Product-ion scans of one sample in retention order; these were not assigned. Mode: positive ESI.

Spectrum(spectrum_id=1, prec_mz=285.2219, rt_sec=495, peak_mz=[59.0776, 129.0690, 135.1215, 145.0708, 158.0820, 165.1255, 174.1328, 188.1808, 193.0997, 197.1281, 201.1683, 213.1574, 238.1240, 241.1960, 241.8641, 242.0746, 243.2351, 263.0152, 263.1540, 267.2124, 283.2400, 285.2247], rel_int=[2203, 2076, 2925, 2076, 2925, 2119, 2330, 2668, 2373, 3093, 2161, 2161, 2034, 2034, 2161, 2203, 5635, 1991, 2712, 8262, 10000, 8135])

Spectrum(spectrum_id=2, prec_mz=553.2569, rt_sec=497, peak_mz=[144.0728, 171.1176, 177.1265, 177.1583, 247.0860, 287.7507, 319.2624, 349.6740, 360.2142, 368.2441, 372.0849, 408.9359, 410.6685, 410.7330, 415.1861, 420.2791, 423.3064, 491.5393, 496.0195, 504.3120, 505.2690, 553.2567], rel_int=[959, 1696, 822, 788, 925, 668, 685, 891, 702, 805, 702, 668, 839, 1165, 634, 651, 702, 805, 753, 702, 702, 10000])

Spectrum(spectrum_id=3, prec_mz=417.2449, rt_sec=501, peak_mz=[101.9450, 160.0519, 165.1250, 222.1442, 249.0907, 264.1952, 277.2153, 283.1597, 289.1932, 290.2115, 291.2242, 301.1781, 303.2368, 325.2064, 335.2495, 337.2646, 357.1334, 368.9039, 402.3425, 402.7118, 414.4185, 415.1725], rel_int=[2426, 2079, 2228, 2178, 2079, 2278, 3464, 2129, 2573, 10000, 2476, 3762, 2327, 2129, 3169, 2327, 2079, 2079, 6138, 2426, 2228, 2278])

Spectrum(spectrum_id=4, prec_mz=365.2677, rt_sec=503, peak_mz=[110.0329, 142.0240, 165.0854, 177.1248, 194.1279, 195.1317, 209.1139, 211.1275, 223.1308, 226.9484, 235.1291, 236.1313, 249.1394, 261.2218, 263.1577, 319.1952, 325.2127, 337.2024, 347.2544, 348.2596, 363.2867, 365.2651], rel_int=[751, 1054, 942, 2399, 1469, 953, 1479, 1009, 1423, 919, 5425, 2288, 1603, 986, 1155, 1592, 953, 796, 2949, 1312, 908, 10000])

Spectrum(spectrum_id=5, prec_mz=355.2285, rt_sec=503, peak_mz=[109.0687, 130.1699, 155.1080, 166.9613, 173.1173, 195.2152, 197.1331, 231.2328, 282.1927, 283.3072, 288.9178, 290.9119, 307.1939, 307.2637, 313.8929, 316.0970, 325.2115, 335.3195, 336.3262, 337.2905, 353.2684, 355.2283], rel_int=[515, 740, 845, 594, 714, 581, 581, 581, 648, 581, 1321, 621, 515, 515, 648, 608, 1123, 515, 594, 726, 1123, 10000])

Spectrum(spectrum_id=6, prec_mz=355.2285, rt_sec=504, peak_mz=[100.0747, 106.0755, 109.0999, 111.0649, 121.1028, 133.0951, 158.9686, 212.1960, 220.9356, 226.9670, 229.0738, 232.2083, 232.9216, 265.9145, 288.9294, 291.2277, 313.2867, 313.3290, 317.2872, 353.0642, 353.2687, 355.2262], rel_int=[358, 323, 337, 323, 330, 288, 351, 386, 309, 464, 330, 281, 281, 365, 323, 295, 351, 435, 344, 344, 506, 10000])

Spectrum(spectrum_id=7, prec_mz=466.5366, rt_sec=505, peak_mz=[193.0662, 219.1025, 229.0710, 242.2817, 247.0855, 263.0900, 285.1019, 285.1429, 302.7141, 303.1185, 312.9736, 319.1978, 326.1587, 341.2427, 355.2208, 365.2650, 394.2144, 397.2562, 399.2172, 405.2903, 423.2403, 466.5330], rel_int=[535, 569, 523, 1092, 614, 648, 535, 626, 637, 580, 546, 637, 569, 580, 853, 1274, 591, 580, 535, 899, 865, 10000])

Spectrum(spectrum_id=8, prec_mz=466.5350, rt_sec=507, peak_mz=[140.0681, 159.1193, 161.0912, 163.1159, 179.1530, 187.0299, 213.1627, 235.1281, 296.2148, 301.2545, 307.8433, 347.2582, 354.8318, 360.1756, 365.2571, 383.2483, 417.9108, 423.2433, 426.1784, 449.3423, 463.3171, 466.5376], rel_int=[990, 611, 842, 759, 825, 594, 594, 957, 578, 611, 611, 611, 578, 627, 643, 660, 743, 1056, 660, 660, 743, 10000])

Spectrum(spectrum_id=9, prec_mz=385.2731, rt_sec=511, peak_mz=[121.9782, 133.1180, 135.1141, 147.1097, 147.9467, 201.1620, 204.0247, 215.1868, 229.1882, 232.9184, 285.1055, 303.1640, 306.1203, 324.3025, 341.2015, 354.8052, 362.2367, 363.3020, 381.2381, 383.2533, 383.3295, 385.2709], rel_int=[994, 1125, 900, 919, 1069, 900, 994, 994, 1069, 938, 900, 1201, 1013, 900, 975, 938, 919, 1144, 919, 8257, 2421, 10000])

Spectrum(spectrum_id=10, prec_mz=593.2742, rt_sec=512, peak_mz=[158.9635, 191.1046, 226.9609, 273.1190, 320.9421, 446.1980, 448.2224, 458.8505, 459.2221, 460.2271, 461.2235, 478.2303, 479.2728, 487.2563, 505.2239, 506.2590, 533.2548, 534.2597, 547.2577, 554.2385, 575.2476, 593.2724], rel_int=[592, 605, 579, 592, 803, 816, 645, 605, 987, 842, 1000, 803, 592, 1013, 605, 632, 3066, 1277, 618, 645, 1039, 10000])

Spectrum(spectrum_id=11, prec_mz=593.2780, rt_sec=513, peak_mz=[179.1424, 201.1046, 235.1378, 249.1764, 289.1802, 374.1642, 430.9128, 433.2280, 434.2402, 447.2151, 460.2315, 461.2340, 492.2458, 503.2703, 505.2238, 533.2571, 534.2604, 567.2190, 589.9005, 591.2935, 591.7242, 593.2757], rel_int=[199, 164, 213, 168, 196, 175, 168, 185, 234, 171, 570, 227, 213, 168, 556, 1223, 406, 206, 171, 189, 185, 10000])

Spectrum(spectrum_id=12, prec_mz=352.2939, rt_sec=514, peak_mz=[127.1697, 158.9613, 199.0220, 199.1646, 209.1802, 214.1869, 239.0151, 255.2359, 265.1332, 267.1463, 272.9682, 275.2683, 280.1772, 287.1665, 295.2122, 299.1407, 303.2408, 331.2061, 333.2752, 334.2727, 350.2766, 352.2893], rel_int=[2210, 2696, 1872, 2023, 1910, 1759, 1759, 1722, 2173, 1947, 1872, 1947, 1872, 1985, 2023, 1872, 1759, 1947, 3333, 2397, 1910, 10000])

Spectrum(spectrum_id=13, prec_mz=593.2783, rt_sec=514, peak_mz=[351.2836, 431.1884, 432.1746, 441.7142, 445.1994, 446.1945, 447.2171, 448.2245, 460.2262, 461.2335, 462.2367, 474.2334, 475.2525, 505.2184, 512.1597, 533.2566, 534.2577, 535.2651, 538.5207, 564.2321, 565.2834, 593.2750], rel_int=[348, 280, 227, 199, 330, 234, 280, 266, 373, 511, 241, 263, 195, 280, 202, 1520, 426, 366, 241, 369, 277, 10000])

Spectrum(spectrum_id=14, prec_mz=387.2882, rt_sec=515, peak_mz=[153.1290, 183.0505, 227.0972, 237.1146, 237.1575, 241.1100, 255.1263, 259.1225, 265.1451, 268.1301, 269.1456, 273.1387, 276.1975, 279.1608, 287.1528, 293.1758, 301.1684, 311.1894, 329.1978, 349.2522, 385.2720, 387.2878], rel_int=[792, 872, 899, 1208, 806, 872, 806, 1114, 1396, 1114, 953, 1235, 792, 872, 1033, 899, 1100, 1932, 1047, 966, 3596, 10000])

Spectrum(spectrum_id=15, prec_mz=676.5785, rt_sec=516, peak_mz=[143.9772, 148.0512, 278.1954, 297.1889, 330.2589, 333.2787, 339.7739, 340.2695, 349.2803, 351.2874, 352.2968, 353.2932, 357.2916, 358.7498, 393.2433, 422.1578, 461.1996, 503.0877, 503.9390, 504.4307, 512.4233, 579.4146], rel_int=[741, 714, 741, 1091, 728, 741, 755, 783, 895, 10000, 1538, 1007, 825, 811, 755, 728, 783, 867, 867, 979, 1161, 714])

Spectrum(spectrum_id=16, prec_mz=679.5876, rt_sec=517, peak_mz=[52.9776, 257.1891, 263.1237, 282.1532, 287.1600, 291.0551, 293.1778, 311.1878, 335.1890, 340.2732, 348.2980, 348.7773, 351.2875, 352.2847, 353.2890, 358.2900, 363.2612, 373.2641, 466.5381, 509.3660, 553.8699, 574.3139], rel_int=[640, 931, 640, 728, 728, 771, 670, 684, 699, 655, 801, 684, 10000, 2839, 1281, 873, 670, 873, 655, 655, 771, 844])

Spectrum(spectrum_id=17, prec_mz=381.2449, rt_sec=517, peak_mz=[107.9638, 127.1091, 138.0615, 167.0362, 179.1424, 191.0582, 200.1348, 205.0214, 209.1860, 235.1599, 263.1568, 277.1815, 282.1195, 304.2537, 305.2440, 317.1743, 320.1694, 321.2280, 344.2828, 367.1787, 375.4280, 381.2423], rel_int=[336, 318, 286, 311, 286, 318, 355, 336, 293, 374, 324, 386, 305, 299, 311, 311, 318, 286, 299, 318, 286, 10000])

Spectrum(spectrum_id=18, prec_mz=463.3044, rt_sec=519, peak_mz=[145.1040, 172.0767, 185.1348, 189.1606, 195.1101, 249.1828, 265.1428, 271.2411, 304.0487, 313.2070, 319.1953, 337.1664, 337.2045, 363.2834, 364.2874, 386.2730, 422.2503, 426.2646, 438.2689, 445.3598, 448.3681, 463.3028], rel_int=[1261, 1821, 1484, 1428, 1344, 1737, 1204, 1261, 1204, 1261, 1904, 1232, 2493, 4202, 2493, 1204, 1232, 1261, 1204, 1989, 1261, 10000])

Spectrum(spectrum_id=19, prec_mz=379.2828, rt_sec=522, peak_mz=[124.0497, 137.0529, 149.0931, 235.1718, 236.1721, 237.1769, 251.1626, 252.1727, 265.1765, 268.1677, 277.1776, 278.1804, 295.1951, 296.2041, 305.2110, 313.2036, 314.2087, 331.2159, 337.2408, 361.2709, 377.2744, 379.2806], rel_int=[489, 502, 1664, 463, 2576, 966, 835, 483, 2172, 528, 3921, 927, 1820, 476, 639, 3445, 548, 1801, 607, 1559, 548, 10000])

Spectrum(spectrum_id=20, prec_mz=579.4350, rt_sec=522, peak_mz=[181.0200, 207.1012, 221.0631, 225.0463, 240.2413, 284.2932, 288.1690, 298.2463, 301.2112, 301.2718, 302.2173, 303.2053, 334.0985, 335.2433, 364.2820, 409.2290, 441.2450, 506.2527, 529.1799, 530.3684, 577.3306, 579.4315], rel_int=[474, 797, 485, 539, 862, 463, 560, 517, 10000, 603, 1993, 571, 528, 496, 485, 474, 431, 453, 431, 571, 829, 9829])

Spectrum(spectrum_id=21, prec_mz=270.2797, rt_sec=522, peak_mz=[107.0866, 121.1029, 132.9827, 138.0263, 139.1134, 155.1252, 159.1159, 187.1416, 201.1102, 202.1615, 203.8261, 221.8510, 235.2453, 251.2104, 255.1182, 258.8512, 270.2781], rel_int=[703, 776, 600, 512, 542, 761, 732, 571, 688, 659, 717, 644, 571, 542, 688, 659, 10000])

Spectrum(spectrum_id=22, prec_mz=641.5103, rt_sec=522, peak_mz=[199.1533, 236.7496, 246.8697, 253.1288, 286.3133, 301.2086, 303.2139, 312.1642, 331.2249, 357.7736, 363.2871, 364.2876, 365.2617, 366.1305, 375.3585, 387.2511, 405.1565, 527.3317, 553.4431, 580.3554, 607.2889, 639.4701], rel_int=[856, 1034, 963, 909, 1996, 10000, 1069, 980, 1372, 1052, 9019, 4065, 927, 1034, 909, 1498, 856, 891, 1248, 927, 963, 1016])

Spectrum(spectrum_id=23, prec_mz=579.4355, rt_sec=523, peak_mz=[113.0222, 165.0715, 222.8809, 240.9143, 243.1934, 295.1985, 296.2972, 301.2093, 301.2719, 302.2130, 313.7593, 345.1512, 345.2789, 377.8769, 399.2650, 410.8573, 414.3058, 432.3600, 509.1634, 577.3486, 577.4255, 579.4330], rel_int=[510, 535, 559, 522, 595, 741, 620, 10000, 522, 1506, 583, 1166, 522, 547, 571, 535, 547, 522, 583, 608, 559, 5273])

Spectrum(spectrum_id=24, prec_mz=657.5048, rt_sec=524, peak_mz=[227.2042, 257.2441, 277.1756, 278.1792, 285.2198, 295.1912, 295.2306, 301.2123, 311.2974, 313.2065, 331.2141, 339.2419, 373.2753, 379.2828, 380.2881, 401.2650, 402.2661, 404.3388, 413.3457, 413.8470, 423.3441, 550.7589], rel_int=[1086, 972, 2722, 989, 924, 1216, 924, 3599, 1118, 875, 1702, 908, 891, 2042, 2140, 10000, 1799, 1978, 1345, 1394, 1378, 891])

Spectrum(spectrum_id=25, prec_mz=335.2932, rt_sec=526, peak_mz=[82.0460, 239.2344, 257.1851, 257.2478, 258.2715, 276.2156, 279.2305, 285.2228, 285.7246, 294.2298, 294.7252, 295.1943, 303.2358, 303.7333, 305.7443, 313.2052, 314.2666, 331.2151, 333.1733, 333.2393, 333.2791, 335.2920], rel_int=[224, 220, 287, 914, 291, 317, 567, 783, 213, 809, 485, 582, 739, 261, 298, 1071, 220, 515, 284, 559, 343, 10000])

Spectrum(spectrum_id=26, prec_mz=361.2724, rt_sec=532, peak_mz=[155.0806, 156.1059, 156.1457, 158.9587, 171.1382, 185.1349, 221.1460, 226.9591, 255.0865, 265.2563, 286.3088, 295.1974, 299.1269, 303.2394, 312.0061, 319.2257, 321.2047, 321.7597, 339.2247, 346.1873, 359.2482, 361.2701], rel_int=[672, 578, 672, 605, 551, 779, 645, 605, 591, 685, 659, 873, 672, 779, 699, 632, 591, 618, 1196, 685, 2111, 10000])

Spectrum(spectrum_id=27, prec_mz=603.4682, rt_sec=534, peak_mz=[191.1768, 208.1743, 211.1368, 254.2040, 271.1827, 282.6953, 303.2690, 305.2458, 320.3017, 321.2084, 322.2151, 323.2171, 327.2295, 339.2206, 340.2270, 357.2285, 359.2365, 457.8422, 523.3776, 601.3698, 601.4546, 603.4648], rel_int=[606, 655, 606, 593, 643, 618, 569, 569, 606, 3547, 1075, 840, 593, 10000, 1755, 1903, 668, 618, 581, 890, 606, 952])

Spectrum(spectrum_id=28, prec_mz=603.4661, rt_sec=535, peak_mz=[135.0450, 177.1128, 187.1145, 213.1979, 262.1892, 277.1407, 320.9465, 321.2089, 324.2173, 325.2599, 325.3328, 339.2202, 339.7630, 340.2228, 343.2203, 352.4294, 357.2342, 407.2428, 428.1535, 445.3899, 557.1254, 603.4656], rel_int=[1067, 850, 1127, 1265, 1008, 969, 850, 4170, 1047, 1858, 1364, 10000, 929, 1423, 1146, 830, 2588, 1008, 1008, 1107, 1107, 2847])

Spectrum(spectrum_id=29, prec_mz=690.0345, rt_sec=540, peak_mz=[105.0289, 337.1963, 349.2174, 391.2591, 394.2426, 407.2966, 422.7798, 425.3062, 437.8199, 452.8244, 466.3408, 466.8492, 467.3504, 467.8497, 468.3508, 468.8526, 469.3556, 483.3439, 486.3695, 488.8775, 616.0765, 687.4326], rel_int=[642, 436, 618, 903, 412, 1823, 491, 610, 626, 444, 594, 507, 10000, 3186, 2512, 642, 452, 650, 475, 452, 436, 444])

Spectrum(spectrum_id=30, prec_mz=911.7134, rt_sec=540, peak_mz=[189.1649, 201.1641, 253.8486, 322.2198, 391.2571, 397.2042, 400.1689, 405.2759, 406.2849, 407.2925, 409.2981, 465.3391, 466.3366, 467.3477, 467.8556, 468.3546, 469.3535, 471.2041, 475.2827, 485.3630, 493.2792, 550.5214], rel_int=[527, 517, 467, 517, 587, 557, 497, 656, 1372, 686, 467, 616, 786, 10000, 686, 1531, 716, 487, 606, 1511, 706, 497])

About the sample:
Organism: Cyanobacteria
Mass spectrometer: maXis
Preparation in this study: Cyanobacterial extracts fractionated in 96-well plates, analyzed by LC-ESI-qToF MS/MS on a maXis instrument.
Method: LC-ESI-qToF MS/MS, maXis
Data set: Cyanobacteria
Repository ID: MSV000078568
